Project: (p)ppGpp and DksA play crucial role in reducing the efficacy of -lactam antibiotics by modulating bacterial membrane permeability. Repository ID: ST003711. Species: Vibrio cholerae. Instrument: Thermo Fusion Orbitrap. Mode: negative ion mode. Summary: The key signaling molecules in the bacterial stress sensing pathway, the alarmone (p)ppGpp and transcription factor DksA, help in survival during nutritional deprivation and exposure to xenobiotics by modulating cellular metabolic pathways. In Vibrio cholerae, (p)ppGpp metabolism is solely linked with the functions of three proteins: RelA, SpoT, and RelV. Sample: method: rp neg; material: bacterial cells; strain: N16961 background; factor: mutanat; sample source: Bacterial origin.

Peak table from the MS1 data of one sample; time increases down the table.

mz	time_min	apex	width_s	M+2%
658.9861	0.82	2.0e4	11	-
382.9845	0.82	1.7e4	7	-
203.8444	0.82	1.7e4	27	-
640.0682	0.82	1.6e4	7	-
334.1258	0.82	1.5e4	7	-
610.9762	0.82	1.5e4	12	-
199.0013	0.82	1.4e4	11	-
231.8634	0.82	9.3e3	21	-
576.0756	0.82	7.7e3	9	-
604.0707	0.85	3.1e4	14	-
390.0323	0.85	2.0e4	9	-
243.0989	0.85	1.8e4	9	-
130.9441	0.85	1.4e4	5	-
590.0796	0.85	1.1e4	7	-
689.1234	0.85	9.8e3	7	-
574.0598	0.85	7.7e3	11	-
277.7702	0.85	7.4e3	16	-
126.8808	0.85	7.2e3	19	-
172.8712	0.85	7.0e3	16	-
191.0197	0.88	3.5e4	14	-
170.8708	0.88	1.4e4	25	-
402.9951	0.88	1.3e4	21	-
220.8143	0.88	1.2e4	9	-
172.8678	0.88	1.1e4	25	-
676.0799	0.88	9.6e3	16	-
714.0681	0.88	8.7e3	9	-
620.0540	0.88	6.5e3	43	-
241.7935	0.88	5.8e3	12	-
224.8270	0.91	3.5e4	19	-
297.8501	0.91	3.4e4	9	-
222.9103	0.91	3.1e4	12	-
224.9107	0.91	2.5e4	11	-
72.9929	0.91	2.0e4	19	-
177.9127	0.91	2.0e4	14	-
255.8839	0.91	1.9e4	11	-
230.9913	0.91	1.8e4	11	-
341.9295	0.91	1.8e4	9	-
122.8940	0.91	1.7e4	19	-
218.8173	0.91	1.7e4	7	-
272.9322	0.91	1.6e4	11	-
252.9637	0.91	1.6e4	9	-
360.9709	0.91	1.5e4	64	-
177.8448	0.91	1.5e4	25	-
214.9519	0.91	1.4e4	9	-
124.8944	0.91	9.3e3	27	-
174.9829	0.91	8.8e3	7	-
274.9553	0.91	8.7e3	11	-
408.9767	0.91	8.1e3	7	-
377.9062	0.91	6.5e3	7	-
497.9331	0.91	6.1e3	7	-
126.9491	0.91	5.6e3	7	-
222.8299	0.94	3.6e4	18	-
261.8734	0.94	3.1e4	11	-
146.9658	0.94	2.8e4	9	-
226.8240	0.94	1.4e4	19	-
251.0774	0.94	1.4e4	7	-
227.9369	0.94	1.3e4	9	-
199.8995	0.94	1.2e4	57	-
196.9439	0.94	1.2e4	21	-
166.9243	0.94	7.7e3	30	-
234.8559	0.94	7.7e3	23	-
182.8966	0.94	7.2e3	46	-
159.8600	0.94	6.9e3	21	-
312.9761	0.94	5.8e3	7	-
368.9996	0.94	5.4e3	37	-
202.9778	0.97	2.0e4	12	-
234.9396	0.97	1.8e4	9	-
216.9667	0.97	1.7e4	9	-
132.9950	0.97	1.4e4	11	-
258.8192	0.97	1.3e4	23	-
304.9918	0.97	1.3e4	7	-
168.9489	0.97	1.1e4	30	-
255.9289	0.97	1.1e4	11	-
273.9424	0.97	1.0e4	11	-
224.9074	0.97	1.0e4	9	-
283.9029	0.97	1.0e4	11	-
239.9740	0.97	1.0e4	9	-
144.9597	0.97	9.1e3	9	-
219.9072	0.97	8.8e3	9	-
206.9379	0.97	8.7e3	9	-
289.8903	0.97	5.8e3	14	-
290.9714	0.97	5.6e3	7	-
154.9961	0.97	5.4e3	9	-
399.8879	0.97	5.2e3	9	-
638.0312	0.97	4.9e3	25	-
295.9244	0.97	4.7e3	7	-
126.8899	0.97	4.5e3	28	-
189.8613	0.97	3.9e3	19	-
479.0323	1.00	2.8e4	11	-
217.0831	1.00	1.8e4	9	-
103.9201	1.00	1.4e4	32	-
281.9139	1.00	1.0e4	11	-
248.9219	1.00	1.0e4	42	-
236.9349	1.00	9.1e3	7	-
229.9371	1.00	7.9e3	62	-
399.0466	1.00	6.2e3	46	-
322.9560	1.00	5.8e3	9	-
211.0824	1.00	5.5e3	7	-
257.8567	1.00	5.5e3	46	-
173.0455	1.00	5.2e3	11	-
